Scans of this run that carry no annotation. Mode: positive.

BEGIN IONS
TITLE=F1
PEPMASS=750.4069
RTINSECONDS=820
333.065 2
387.220 3
471.150 2
473.154 2
487.180 3
693.345 9
694.355 4
695.350 3
709.382 100
710.381 40
711.379 54
712.382 19
END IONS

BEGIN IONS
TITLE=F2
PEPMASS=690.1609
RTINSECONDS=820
167.055 30
225.042 73
226.043 41
357.070 36
359.027 39
360.027 43
361.024 71
430.096 34
431.086 62
432.083 64
433.079 35
687.198 100
688.198 54
690.154 75
END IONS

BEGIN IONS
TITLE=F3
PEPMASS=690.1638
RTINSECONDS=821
167.053 41
225.042 78
227.040 36
239.095 42
299.059 39
357.068 39
358.065 39
360.025 51
361.026 34
431.083 100
432.087 38
687.206 94
688.204 34
690.160 41
END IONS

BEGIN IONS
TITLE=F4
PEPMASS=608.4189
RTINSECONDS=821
82.024 8
215.989 6
220.865 7
274.914 6
296.134 8
299.074 8
308.086 8
355.080 8
460.222 15
489.261 6
605.267 7
605.402 8
605.473 10
608.424 100
END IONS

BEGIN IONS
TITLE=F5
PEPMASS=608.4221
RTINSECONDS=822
141.089 9
150.077 7
167.022 14
209.083 6
240.062 13
270.137 9
275.887 17
359.029 6
377.190 9
395.892 6
440.227 10
517.266 8
605.489 6
608.417 100
END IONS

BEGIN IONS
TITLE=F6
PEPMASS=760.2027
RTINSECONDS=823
149.043 17
207.034 29
223.062 59
225.041 41
266.999 25
285.007 23
287.004 19
299.061 100
355.071 41
359.023 35
371.101 82
373.107 18
757.032 36
760.201 45
END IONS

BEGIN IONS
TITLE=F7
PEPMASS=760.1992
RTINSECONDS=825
167.052 23
223.062 32
225.043 100
266.996 26
285.003 26
297.078 27
299.060 83
355.068 48
356.068 23
359.028 24
371.104 50
372.100 25
757.026 25
760.199 29
END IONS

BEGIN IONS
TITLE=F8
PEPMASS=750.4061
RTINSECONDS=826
219.091 3
331.144 4
471.148 2
487.180 2
693.348 9
694.353 4
695.345 6
696.346 3
709.379 100
710.382 42
711.378 46
712.382 15
713.379 3
END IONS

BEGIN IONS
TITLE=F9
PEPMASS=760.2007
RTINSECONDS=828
223.064 47
225.042 56
281.051 18
285.010 26
297.084 20
299.062 54
355.068 56
356.075 18
371.100 100
372.103 42
373.096 26
429.089 25
445.122 19
760.202 60
END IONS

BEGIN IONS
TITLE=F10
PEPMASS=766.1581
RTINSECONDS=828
223.063 19
225.058 47
226.045 18
227.041 27
299.059 41
300.060 25
301.060 38
355.068 21
357.064 25
371.097 21
372.105 28
373.097 48
763.193 27
766.159 100
END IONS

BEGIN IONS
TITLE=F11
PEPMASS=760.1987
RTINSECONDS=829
223.062 49
225.041 40
285.008 18
297.080 19
299.060 61
300.061 19
355.069 64
356.069 23
371.098 100
372.100 41
373.098 18
429.088 22
445.120 21
760.199 44
END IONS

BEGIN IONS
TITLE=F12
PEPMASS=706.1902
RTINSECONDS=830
223.068 9
224.060 8
225.041 11
285.009 7
287.007 9
299.063 11
301.060 8
355.067 8
357.068 11
371.096 11
373.103 12
448.116 7
646.372 13
706.192 100
END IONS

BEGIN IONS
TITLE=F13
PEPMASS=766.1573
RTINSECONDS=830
223.064 21
225.043 46
285.006 34
299.061 63
300.071 25
301.065 30
355.072 26
356.065 24
357.068 41
372.098 32
373.098 49
374.094 24
763.202 22
766.157 100
END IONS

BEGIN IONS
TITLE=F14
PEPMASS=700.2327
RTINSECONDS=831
223.063 19
225.041 31
266.997 16
285.008 29
297.081 20
299.062 36
355.069 42
356.070 18
371.100 100
372.100 34
429.088 18
445.117 41
446.117 18
645.366 16
END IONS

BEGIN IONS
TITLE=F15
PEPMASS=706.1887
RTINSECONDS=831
149.043 8
223.063 11
225.038 14
226.042 12
283.044 12
285.010 8
297.083 8
299.059 31
356.071 12
358.066 12
372.100 17
373.096 19
374.101 15
706.191 100
END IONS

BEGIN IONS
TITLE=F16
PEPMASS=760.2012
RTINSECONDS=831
223.060 52
225.042 100
267.000 24
281.050 21
285.002 37
299.062 64
300.061 21
355.067 80
356.072 24
359.031 29
371.099 89
372.100 33
445.121 36
705.198 17
END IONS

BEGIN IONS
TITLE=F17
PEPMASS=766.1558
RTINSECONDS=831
223.065 17
285.005 18
299.053 11
355.071 22
356.070 12
357.073 21
371.106 19
372.100 21
373.095 18
430.083 11
705.188 24
706.189 13
707.192 13
766.154 100
END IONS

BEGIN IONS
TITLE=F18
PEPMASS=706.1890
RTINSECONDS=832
167.051 8
223.066 8
227.045 9
286.008 8
299.065 12
356.068 10
357.063 15
371.101 11
372.099 17
373.099 22
374.104 11
375.101 8
703.504 8
706.186 100
END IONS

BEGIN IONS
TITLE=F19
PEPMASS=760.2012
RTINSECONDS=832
223.062 51
225.042 74
267.000 17
285.008 46
299.061 100
300.065 22
355.068 44
356.071 18
359.031 21
371.097 93
372.092 17
373.097 24
429.091 18
445.121 22
END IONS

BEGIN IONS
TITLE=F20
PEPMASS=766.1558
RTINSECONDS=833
223.062 18
225.044 22
226.041 13
227.039 15
299.058 23
301.055 10
355.073 11
356.067 16
357.069 17
372.101 13
373.101 18
374.095 8
763.190 8
766.159 100
END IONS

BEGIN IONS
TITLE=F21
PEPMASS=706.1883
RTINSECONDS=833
133.981 55
268.977 94
283.024 53
285.013 100
285.972 53
301.038 53
360.023 89
361.031 57
371.096 68
376.091 66
382.968 53
432.084 100
446.111 60
448.121 64
END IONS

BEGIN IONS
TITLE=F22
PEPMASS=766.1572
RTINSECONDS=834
225.042 18
227.037 12
282.049 7
285.009 10
299.059 17
300.064 12
301.053 13
355.069 11
356.060 7
358.069 7
371.099 11
372.103 14
373.096 17
766.156 100
END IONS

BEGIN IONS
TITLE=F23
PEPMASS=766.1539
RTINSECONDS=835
223.062 17
225.042 10
225.068 5
226.040 10
299.071 13
300.059 7
301.054 6
355.073 10
357.064 17
371.105 11
372.105 8
373.099 10
374.097 9
766.155 100
END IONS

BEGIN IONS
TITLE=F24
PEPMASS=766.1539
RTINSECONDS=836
224.064 9
225.046 6
226.039 5
283.054 5
299.066 6
300.061 11
301.058 6
357.072 5
371.099 6
372.089 5
373.102 16
432.091 5
763.206 13
766.158 100
END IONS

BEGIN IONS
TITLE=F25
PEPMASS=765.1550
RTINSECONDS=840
223.063 12
224.069 11
225.036 22
283.029 8
297.081 13
298.078 10
299.068 18
372.099 7
372.141 10
373.095 13
429.094 10
430.099 8
446.111 7
765.155 100
END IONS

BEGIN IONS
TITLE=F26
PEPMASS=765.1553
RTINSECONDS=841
223.058 17
225.039 18
282.053 8
283.035 10
284.036 13
299.059 17
357.077 9
359.037 9
371.098 14
372.108 9
373.099 19
429.086 7
762.205 11
765.152 100
END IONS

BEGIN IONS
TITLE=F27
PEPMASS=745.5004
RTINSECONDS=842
134.100 8
173.993 8
208.915 7
285.006 9
286.979 7
324.880 7
355.069 7
356.066 7
406.883 6
419.183 5
427.751 5
615.097 7
709.382 9
745.503 100
END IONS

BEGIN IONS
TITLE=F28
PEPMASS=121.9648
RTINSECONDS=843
121.864 3
121.966 100
122.071 8
122.096 13
END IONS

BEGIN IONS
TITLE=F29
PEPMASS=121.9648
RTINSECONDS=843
80.936 7
114.978 5
121.965 100
END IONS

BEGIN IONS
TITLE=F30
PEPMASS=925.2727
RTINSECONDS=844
225.042 38
268.975 22
285.008 50
299.062 66
355.068 72
356.070 39
357.070 19
359.027 76
371.100 100
372.098 18
373.093 19
430.085 17
445.120 44
922.012 39
END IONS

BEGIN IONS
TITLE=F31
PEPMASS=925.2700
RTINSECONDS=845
223.063 30
225.042 37
266.998 31
281.050 31
285.008 44
299.061 48
355.069 78
359.029 44
371.102 100
372.100 32
429.086 28
445.116 54
446.120 39
922.012 38
END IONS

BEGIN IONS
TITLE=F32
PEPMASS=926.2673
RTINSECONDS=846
225.045 42
285.010 24
299.062 100
300.060 29
341.013 23
355.069 64
356.066 22
359.030 35
371.102 89
372.104 27
373.090 22
431.083 23
445.120 56
922.008 29
END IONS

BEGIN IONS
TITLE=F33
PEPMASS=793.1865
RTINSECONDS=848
117.086 6
184.975 5
285.018 5
299.056 8
429.089 7
430.077 6
463.025 5
503.102 12
504.105 8
504.143 5
505.104 6
506.110 9
748.526 6
793.186 100
END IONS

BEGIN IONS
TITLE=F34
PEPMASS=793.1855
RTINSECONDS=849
101.055 8
145.898 8
165.151 10
170.028 9
174.973 9
216.011 10
300.063 10
324.122 8
429.089 10
430.087 11
505.096 20
630.728 8
722.963 8
793.180 100
END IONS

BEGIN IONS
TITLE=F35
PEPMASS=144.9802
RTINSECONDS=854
121.964 100
123.962 8
131.960 16
144.981 28
END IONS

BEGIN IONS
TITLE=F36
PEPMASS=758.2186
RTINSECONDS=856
149.043 33
225.042 45
239.091 38
281.051 26
285.000 22
299.063 100
344.978 21
359.028 71
415.022 21
429.090 26
503.108 43
504.111 35
505.106 27
758.223 81
END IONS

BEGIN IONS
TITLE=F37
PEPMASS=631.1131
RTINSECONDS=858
90.976 10
137.095 10
150.995 9
203.900 12
232.972 11
237.983 11
340.938 9
355.080 14
409.012 13
461.264 14
611.164 13
626.299 11
629.579 12
631.115 100
END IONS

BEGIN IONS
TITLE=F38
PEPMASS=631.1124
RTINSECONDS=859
220.864 7
239.098 18
244.936 7
295.880 7
318.705 6
355.069 21
356.067 10
358.905 6
377.969 8
404.904 10
490.067 7
627.156 6
629.289 6
631.112 100
END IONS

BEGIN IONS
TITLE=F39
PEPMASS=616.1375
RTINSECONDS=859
239.093 31
241.092 29
285.012 30
286.008 37
287.003 24
288.007 25
301.059 52
355.065 39
356.068 53
357.067 89
358.063 94
613.182 100
614.182 38
616.138 70
END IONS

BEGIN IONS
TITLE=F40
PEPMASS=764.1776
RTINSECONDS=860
91.054 36
149.046 44
221.085 41
283.048 28
285.010 28
299.057 66
300.067 69
301.061 34
361.012 29
431.083 30
505.102 42
760.219 29
761.217 100
764.182 82
END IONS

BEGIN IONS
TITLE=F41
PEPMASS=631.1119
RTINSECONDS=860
90.976 5
152.963 5
161.033 4
187.909 7
198.993 4
239.099 4
295.894 4
355.132 5
356.060 6
369.871 5
559.485 4
619.239 5
629.553 5
631.113 100
END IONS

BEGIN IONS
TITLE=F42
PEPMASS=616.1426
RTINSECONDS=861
149.043 24
239.096 33
241.093 27
286.012 29
287.006 36
288.007 27
301.058 46
356.066 34
357.069 50
358.068 63
359.068 32
613.182 100
614.179 33
616.143 61
END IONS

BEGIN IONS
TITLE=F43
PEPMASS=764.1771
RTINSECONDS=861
149.043 29
167.051 29
225.042 52
227.036 24
240.094 31
299.059 100
300.059 83
301.058 44
344.977 24
429.088 33
431.101 32
760.221 35
761.227 39
764.184 87
END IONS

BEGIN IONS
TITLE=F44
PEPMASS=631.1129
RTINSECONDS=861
173.985 4
226.948 5
355.093 4
450.769 3
463.854 3
474.036 3
560.513 4
610.187 22
611.171 6
612.175 8
613.181 4
616.339 4
628.397 5
631.112 100
END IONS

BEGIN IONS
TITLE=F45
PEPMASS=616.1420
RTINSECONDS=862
151.038 29
240.095 36
241.093 28
242.088 27
285.011 28
287.007 29
356.074 66
357.073 100
358.069 67
359.060 36
418.042 38
613.181 79
614.183 40
616.138 30
END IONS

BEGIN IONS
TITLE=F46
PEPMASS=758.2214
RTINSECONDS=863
149.043 37
167.055 22
225.041 44
239.093 27
281.052 22
283.031 21
299.061 100
300.060 21
359.024 48
415.040 21
429.091 39
503.104 56
504.106 28
758.223 99
END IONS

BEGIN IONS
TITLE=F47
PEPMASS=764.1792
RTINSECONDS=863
167.055 40
227.040 29
239.095 31
299.060 66
301.061 40
356.065 25
361.024 43
431.090 40
505.099 35
506.097 37
760.215 36
761.211 48
762.224 42
764.179 100
END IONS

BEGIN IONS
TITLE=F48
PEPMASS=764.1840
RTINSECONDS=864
149.040 41
281.049 33
283.050 33
299.062 100
300.065 52
301.063 41
302.060 56
356.062 33
359.029 51
361.026 45
504.101 40
760.237 32
761.227 63
764.187 55
END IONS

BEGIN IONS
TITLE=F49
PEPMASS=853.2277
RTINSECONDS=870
184.894 3
239.095 4
281.050 3
300.065 3
357.067 4
372.111 4
373.099 4
446.126 6
447.128 4
672.870 4
714.903 3
735.891 4
815.576 3
853.226 100
END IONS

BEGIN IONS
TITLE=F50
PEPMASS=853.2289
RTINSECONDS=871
223.060 3
224.064 3
225.039 3
285.008 4
299.088 3
358.071 4
371.098 9
372.106 4
397.959 3
445.126 3
446.131 2
494.918 2
808.000 3
853.226 100
END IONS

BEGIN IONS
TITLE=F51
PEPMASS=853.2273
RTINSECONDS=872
75.040 4
110.989 4
147.059 4
167.055 4
235.961 5
299.052 6
344.970 5
356.073 5
371.111 4
430.110 5
445.123 6
446.123 5
473.959 4
853.227 100
END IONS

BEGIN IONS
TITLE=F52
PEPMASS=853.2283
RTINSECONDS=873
237.961 3
286.013 4
299.084 4
339.759 4
355.070 6
372.107 4
373.087 5
445.128 4
446.120 4
447.101 8
616.885 3
665.835 4
739.378 4
853.227 100
END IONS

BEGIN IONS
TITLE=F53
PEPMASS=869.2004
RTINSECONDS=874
226.954 11
385.864 6
386.964 7
508.396 7
516.933 6
730.824 6
730.875 5
732.364 7
733.822 10
734.859 6
846.799 7
865.591 8
866.559 6
869.201 100
END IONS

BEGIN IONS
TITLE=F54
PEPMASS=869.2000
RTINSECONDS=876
90.947 10
158.963 13
200.950 9
226.951 28
300.942 10
408.942 12
430.906 9
498.906 13
544.915 8
548.902 10
592.785 9
688.885 12
866.113 10
869.205 100
END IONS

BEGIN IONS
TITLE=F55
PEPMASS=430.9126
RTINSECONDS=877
90.978 10
158.960 27
203.047 2
226.950 100
228.953 3
228.993 4
255.081 5
294.928 3
306.936 3
331.059 4
370.085 4
373.080 4
END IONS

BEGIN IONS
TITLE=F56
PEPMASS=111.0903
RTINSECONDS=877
83.053 7
88.005 24
89.001 6
97.010 34
100.948 6
106.014 19
111.089 100
END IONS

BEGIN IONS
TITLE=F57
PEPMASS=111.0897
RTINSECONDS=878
74.934 5
88.002 29
89.001 5
97.008 100
98.006 24
100.011 8
101.008 6
102.952 5
106.014 60
107.018 8
108.948 5
109.027 7
111.090 51
END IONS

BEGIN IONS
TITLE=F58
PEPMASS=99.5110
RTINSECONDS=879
79.002 7
84.942 4
88.003 57
88.968 5
88.999 6
92.946 4
96.100 5
97.009 100
98.006 23
END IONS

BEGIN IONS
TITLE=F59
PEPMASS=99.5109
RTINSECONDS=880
76.931 3
79.000 7
83.995 4
87.119 2
88.002 51
89.000 18
97.008 100
97.032 3
98.005 22
END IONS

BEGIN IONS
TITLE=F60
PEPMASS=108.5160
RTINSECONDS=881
77.939 14
80.927 24
87.000 100
88.003 33
90.945 20
93.953 21
95.011 29
97.010 63
98.013 61
END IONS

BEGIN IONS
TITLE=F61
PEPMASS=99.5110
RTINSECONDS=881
79.000 3
79.998 3
84.992 3
88.003 27
89.001 20
93.026 2
94.941 2
97.009 100
98.005 24
END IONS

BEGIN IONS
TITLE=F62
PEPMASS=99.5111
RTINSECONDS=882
78.996 4
87.006 10
88.003 76
88.100 5
89.002 6
96.010 5
97.008 100
97.118 6
97.993 8
98.006 21
END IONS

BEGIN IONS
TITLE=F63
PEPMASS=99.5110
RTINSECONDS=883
77.998 17
78.999 8
83.874 4
87.003 56
88.003 56
88.023 13
89.001 12
91.050 6
96.007 41
97.007 100
97.026 21
97.055 5
97.991 12
98.007 29
END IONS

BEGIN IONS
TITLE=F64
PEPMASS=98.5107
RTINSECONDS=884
78.001 3
78.998 4
79.017 4
87.003 100
88.003 18
88.022 14
89.961 4
95.011 6
96.008 69
96.118 4
97.008 39
END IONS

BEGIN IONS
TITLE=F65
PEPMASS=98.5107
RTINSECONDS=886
76.019 4
77.998 10
78.998 6
86.011 6
87.002 100
88.004 7
88.023 7
88.120 2
90.949 5
96.008 70
97.009 16
END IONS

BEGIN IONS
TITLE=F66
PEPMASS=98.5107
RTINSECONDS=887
77.931 4
77.998 13
82.994 4
86.006 3
87.004 100
87.073 3
88.005 13
88.020 12
95.006 6
96.008 62
97.009 34
END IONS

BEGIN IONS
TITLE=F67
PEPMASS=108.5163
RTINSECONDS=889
82.995 10
86.006 17
87.003 100
90.012 9
95.010 17
96.008 71
97.010 8
97.031 8
97.990 8
98.929 6
99.947 10
106.031 17
END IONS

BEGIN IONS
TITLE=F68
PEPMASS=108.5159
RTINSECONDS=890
77.020 5
77.998 8
86.003 8
87.003 100
87.108 3
88.020 8
95.011 7
96.007 46
97.027 19
97.093 3
97.992 7
98.010 4
100.011 4
106.034 11
END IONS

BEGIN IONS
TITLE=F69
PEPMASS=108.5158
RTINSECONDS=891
77.999 12
83.005 4
86.005 8
87.003 100
87.080 4
88.020 5
88.968 5
95.009 15
96.008 51
97.027 7
98.950 4
99.948 8
100.948 5
106.033 10
END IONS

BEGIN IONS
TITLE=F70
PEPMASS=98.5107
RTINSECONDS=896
77.997 17
79.017 2
86.005 10
87.003 100
88.948 3
95.011 4
96.007 99
96.999 3
END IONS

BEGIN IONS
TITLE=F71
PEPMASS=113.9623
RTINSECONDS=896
74.949 2
90.946 92
100.942 24
108.957 22
113.962 100
END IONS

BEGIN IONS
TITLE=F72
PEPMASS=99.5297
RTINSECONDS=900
77.998 26
82.997 3
86.005 3
87.003 100
88.003 6
90.000 2
90.947 11
96.008 41
97.005 4
END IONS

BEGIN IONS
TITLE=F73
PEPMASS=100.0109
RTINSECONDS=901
77.998 28
78.998 5
82.997 10
86.003 8
87.003 100
88.004 17
89.003 6
89.941 3
90.941 4
92.948 2
96.009 31
97.007 12
98.010 5
END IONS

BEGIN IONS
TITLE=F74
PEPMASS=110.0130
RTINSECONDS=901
77.998 15
81.934 5
86.005 5
87.003 100
88.003 10
90.945 7
96.009 24
97.009 10
97.951 2
99.012 2
99.948 23
100.942 3
END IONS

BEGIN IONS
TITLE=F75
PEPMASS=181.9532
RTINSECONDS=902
87.946 28
90.949 36
97.967 28
113.964 100
114.963 19
117.954 24
118.942 22
131.975 19
136.957 20
139.960 19
140.951 22
141.958 87
155.975 29
159.972 42
END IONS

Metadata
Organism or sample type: Citrus sinensis
MS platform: maXis 4G
Material: leaf
Extract: ethanol
Strain: Valencia orange
Dataset: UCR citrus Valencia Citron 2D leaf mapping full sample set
